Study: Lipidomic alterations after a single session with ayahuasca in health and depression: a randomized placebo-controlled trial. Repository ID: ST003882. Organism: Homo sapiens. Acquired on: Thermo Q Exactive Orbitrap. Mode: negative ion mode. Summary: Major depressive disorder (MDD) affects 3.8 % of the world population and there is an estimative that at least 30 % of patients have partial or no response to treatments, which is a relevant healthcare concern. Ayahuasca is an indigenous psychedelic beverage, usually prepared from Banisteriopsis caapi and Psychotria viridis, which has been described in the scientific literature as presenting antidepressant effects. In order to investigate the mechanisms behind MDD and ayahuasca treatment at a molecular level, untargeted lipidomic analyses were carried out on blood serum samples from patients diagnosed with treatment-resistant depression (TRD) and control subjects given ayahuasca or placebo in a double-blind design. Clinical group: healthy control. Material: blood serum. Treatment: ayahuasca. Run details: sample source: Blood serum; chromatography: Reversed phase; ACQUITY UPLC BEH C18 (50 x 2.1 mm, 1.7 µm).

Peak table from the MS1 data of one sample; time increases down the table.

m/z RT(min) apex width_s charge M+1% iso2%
172.9501 0.98 8.1e4 7 - - -
206.0105 0.98 8.0e4 3 - - -
277.1808 0.99 3.6e5 6 - - -
141.0625 0.99 2.0e5 12 - - -
135.0314 0.99 1.6e5 4 - - -
181.0718 1.00 3.5e5 4 - - -
169.1234 1.00 1.7e5 11 - - -
311.2226 1.00 1.1e5 10 - - -
299.1498 1.00 1.1e5 23 - - -
373.0105 1.00 1.1e5 28 - - -
313.2387 1.00 1.0e5 8 - - -
313.1296 1.00 9.3e4 10 - - -
375.1668 1.00 9.0e4 9 - - -
932.6053 1.02 3.5e5 5 1 57 -
307.9931 1.02 2.8e5 16 - - -
429.2342 1.02 2.4e5 4 - - -
649.3635 1.02 2.3e5 4 1 56 -
949.6709 1.02 2.1e5 4 1 76 -
478.9338 1.02 1.8e5 27 - - -
452.0725 1.02 1.7e5 9 - - -
107.0796 1.02 1.6e5 5 - - -
556.8566 1.02 1.5e5 21 - - -
425.0531 1.02 1.4e5 6 - - -
693.3918 1.02 1.2e5 4 - - -
107.0778 1.02 1.1e5 3 - - -
681.4774 1.02 9.7e4 5 - - -
241.1809 1.02 9.0e4 51 - - -
243.1964 1.02 8.0e4 10 - - -
142.0121 1.02 7.9e4 55 - - -
561.3124 1.03 4.9e5 4 1 24 -
280.9739 1.03 4.5e5 8 - - -
761.4585 1.03 4.4e5 4 1 46 -
819.5218 1.03 3.9e5 6 1 40 -
966.6567 1.03 3.7e5 5 1 57 -
894.6289 1.03 3.5e5 5 1 61 -
605.3391 1.03 3.4e5 4 1 40 -
217.0482 1.03 3.1e5 6 - - -
739.4971 1.03 2.9e5 4 - - -
358.9453 1.03 2.6e5 30 - - -
282.9710 1.03 2.0e5 8 - - -
332.8840 1.03 1.8e5 26 - - -
874.5423 1.03 1.5e5 4 - - -
283.1190 1.03 1.3e5 5 - - -
442.2656 1.03 1.3e5 13 - - -
610.4187 1.03 1.3e5 5 - - -
851.1035 1.03 1.2e5 4 - - -
469.0292 1.03 1.2e5 23 - - -
1007.7121 1.03 1.1e5 4 - - -
181.0507 1.03 1.1e5 4 - - -
130.9922 1.03 1.1e5 23 - - -
113.0608 1.03 1.1e5 29 - - -
219.0455 1.03 1.1e5 5 - - -
352.9290 1.03 1.0e5 8 - - -
107.1911 1.03 1.0e5 4 - - -
251.9811 1.03 8.4e4 4 - - -
781.5451 1.04 4.3e5 5 1 35 -
278.0006 1.04 3.5e5 58 - - -
505.1353 1.04 3.4e5 4 1 42 -
401.2404 1.04 3.0e5 4 - - -
357.1557 1.04 2.6e5 6 - - -
535.2908 1.04 2.5e5 4 - - -
648.3747 1.04 2.4e5 4 - - -
474.8538 1.04 2.2e5 37 1 41 -
443.2604 1.04 1.9e5 7 - - -
400.9982 1.04 1.8e5 4 - - -
511.8518 1.04 1.8e5 4 2 98 -
564.4132 1.04 1.7e5 5 - - -
803.4962 1.04 1.6e5 4 - - -
903.6633 1.04 1.5e5 6 1 60 -
517.2055 1.04 1.3e5 3 - - -
304.9642 1.04 1.2e5 29 - - -
141.0259 1.04 1.0e5 26 - - -
111.0201 1.04 9.0e4 12 - - -
335.1081 1.04 8.8e4 4 - - -
183.0330 1.04 8.6e4 65 - - -
287.0447 1.04 7.8e4 21 - - -
374.2215 1.05 2.4e5 4 - - -
333.1110 1.05 2.3e5 5 - - -
496.8901 1.05 1.6e5 28 - - -
467.3124 1.05 1.4e5 13 - - -
125.9001 1.05 1.2e5 11 - - -
654.8086 1.05 1.1e5 9 - - -
116.9286 1.05 1.0e5 41 - - -
270.8985 1.05 9.1e4 17 - - -
217.1080 1.05 9.0e4 24 - - -
165.0556 1.07 2.2e5 6 - - -
396.8763 1.07 1.6e5 30 - - -
254.9065 1.07 1.2e5 19 - - -
262.0697 1.07 1.1e5 7 - - -
229.1080 1.07 8.6e4 8 - - -
112.0517 1.08 3.0e5 4 - - -
301.1444 1.08 2.1e5 6 - - -
353.2001 1.08 1.4e5 4 - - -
149.0607 1.08 1.1e5 10 - - -
393.1715 1.08 8.6e4 12 - - -
374.9487 1.08 8.4e4 22 - - -
474.9083 1.08 8.0e4 18 - - -
480.1874 1.09 2.4e5 6 - - -
144.0454 1.09 2.3e5 10 - - -
463.1977 1.09 1.4e5 4 - - -
697.1778 1.09 1.3e5 6 - - -
455.1656 1.09 1.3e5 9 - - -
421.2242 1.09 1.1e5 3 - - -
454.1719 1.09 1.1e5 9 - - -
149.0094 1.09 1.1e5 17 - - -
361.1658 1.09 1.0e5 4 - - -
300.9121 1.09 9.1e4 49 - - -
416.8845 1.09 9.0e4 5 - - -
136.9360 1.09 8.6e4 40 - - -
343.1764 1.09 8.3e4 8 - - -
285.0858 1.10 2.2e5 6 - - -
140.9724 1.10 1.9e5 17 - - -
209.0671 1.10 7.6e4 18 - - -
165.0408 1.11 1.3e5 9 - - -
293.9456 1.11 8.5e4 50 - - -
239.0956 1.11 8.4e4 7 - - -
214.9685 1.11 7.6e4 35 - - -
769.3361 1.13 2.1e5 4 1 41 30
158.0610 1.13 1.6e5 7 - - -
271.2281 1.13 1.6e5 10 - - -
376.1148 1.13 1.4e5 4 - - -
139.0231 1.13 9.7e4 13 - - -
773.5564 1.13 8.6e4 6 - - -
313.1195 1.14 3.8e5 4 - - -
796.3561 1.14 2.6e5 5 1 67 -
491.2286 1.14 2.0e5 4 - - -
246.0748 1.15 2.3e5 7 - - -
829.5971 1.15 1.2e5 4 2 70 -
125.9000 1.15 1.0e5 17 - - -
257.1032 1.15 8.0e4 45 - - -
212.0904 1.16 4.9e5 7 - - -
453.1687 1.16 3.8e5 10 - - -
773.0555 1.16 2.3e5 4 - - -
375.8939 1.16 1.9e5 64 - - -
519.2233 1.16 1.9e5 6 - - -
170.0435 1.16 1.6e5 7 - - -
198.0747 1.18 2.8e5 8 - - -
716.5129 1.18 1.7e5 4 2 66 -
295.2278 1.18 1.6e5 8 - - -
456.1432 1.18 8.5e4 3 - - -
141.0112 1.19 3.6e5 13 - - -
659.9714 1.19 2.7e5 5 2 65 -
196.0590 1.20 2.7e5 5 - - -
835.3913 1.20 1.6e5 5 1 59 -
319.2276 1.20 1.4e5 5 - - -
197.1547 1.20 1.0e5 16 - - -
505.2446 1.20 9.4e4 4 - - -
378.0583 1.20 8.8e4 33 - - -
140.9129 1.20 8.8e4 50 - - -
537.3469 1.20 7.7e4 21 - - -
603.4290 1.21 1.9e5 6 2 82 -
127.0513 1.21 1.9e5 4 - - -
1034.7598 1.21 1.9e5 5 1 66 -
203.0203 1.21 1.4e5 13 - - -
410.1622 1.21 1.2e5 10 - - -
1147.8437 1.21 1.0e5 7 1 74 -
172.9500 1.21 9.5e4 16 - - -
547.3886 1.21 9.3e4 4 - - -
921.6764 1.23 2.4e5 5 1 47 -
227.0649 1.23 2.2e5 13 - - -
407.1872 1.23 1.1e5 10 - - -
352.9288 1.23 9.1e4 10 - - -
172.9648 1.23 7.7e4 13 - - -
230.0393 1.24 3.0e5 12 - - -
808.5920 1.24 2.4e5 5 1 44 -
223.1340 1.24 8.8e4 8 - - -
221.0666 1.24 8.2e4 10 - - -
546.8869 1.24 7.8e4 4 - - -
477.2494 1.25 1.4e5 5 - - -
433.9551 1.25 1.2e5 44 - - -
209.1547 1.25 1.0e5 5 - - -
421.1423 1.25 8.2e4 3 - - -
659.3225 1.25 7.9e4 5 - - -
128.0354 1.25 7.8e4 12 - - -
695.2996 1.26 3.3e5 5 1 44 33
144.0277 1.26 1.8e5 17 - - -
695.5080 1.26 1.6e5 6 1 60 -
189.0129 1.28 1.2e5 13 - - -
314.8733 1.28 9.8e4 41 - - -
140.9736 1.30 1.4e5 13 - - -
118.0510 1.30 9.3e4 14 - - -
582.4231 1.30 9.0e4 4 - - -
519.2601 1.31 8.0e4 4 - - -
146.9598 1.33 1.5e5 25 - - -
121.9441 1.34 3.9e5 50 - - -
141.0113 1.34 3.7e5 18 - - -
287.0445 1.35 7.7e4 16 - - -
141.0125 1.36 2.8e5 6 - - -
420.2756 1.37 3.0e5 4 1 25 -
761.3550 1.37 2.3e5 5 1 41 -
144.0278 1.37 1.8e5 28 - - -
171.0663 1.37 7.7e4 37 - - -
403.0001 1.39 1.3e5 15 - - -
430.8607 1.39 1.3e5 22 - - -
434.8863 1.39 1.1e5 8 - - -
408.8790 1.39 9.4e4 22 - - -
543.2842 1.39 8.2e4 47 - - -
320.9969 1.40 3.0e5 14 - - -
412.9050 1.40 2.1e5 13 - - -
330.9017 1.41 1.9e5 22 - - -
